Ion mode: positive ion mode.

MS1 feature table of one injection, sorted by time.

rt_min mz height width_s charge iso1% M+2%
16.62 560.506 6.1e1 13 - - -
16.62 677.660 4.6e1 5 - - -
16.62 720.717 3.0e1 3 - - -
16.62 701.648 2.9e1 4 - - -
16.63 652.652 6.4e1 21 - - -
16.63 528.534 4.2e1 4 - - -
16.63 547.469 3.9e1 6 - - -
16.63 673.627 3.7e1 8 - - -
16.63 542.554 3.4e1 8 - - -
16.63 482.451 2.6e1 3 - - -
16.63 690.667 5.9e1 10 - - -
16.63 586.519 4.2e1 6 - - -
16.63 611.610 3.8e1 5 - - -
16.63 654.557 2.9e1 5 - - -
16.63 705.679 2.8e1 10 - - -
16.63 682.596 2.7e1 5 - - -
16.63 683.595 2.6e1 6 - - -
16.63 501.374 1.9e1 5 - - -
16.63 464.404 1.7e1 3 - - -
16.63 107.966 1.3e1 14 - - -
16.64 633.596 5.0e1 4 - - -
16.64 640.556 4.3e1 7 - - -
16.64 532.466 3.7e1 5 - - -
16.64 506.466 2.8e1 5 - - -
16.64 879.735 2.5e1 9 - - -
16.64 443.323 2.3e1 15 - - -
16.64 421.322 2.1e1 7 - - -
16.65 406.326 6.7e1 5 1 27 -
16.65 642.574 5.2e1 5 - - -
16.65 591.540 4.8e1 5 - - -
16.65 706.702 4.6e1 10 - - -
16.65 702.666 4.6e1 4 - - -
16.65 643.573 4.5e1 8 - - -
16.65 634.866 4.3e1 7 - - -
16.65 615.545 4.1e1 5 - - -
16.65 539.519 3.8e1 5 - - -
16.65 559.483 2.6e1 8 - - -
16.65 355.280 2.2e1 7 - - -
16.65 737.690 1.7e1 4 - - -
16.65 102.086 1.5e1 5 - - -
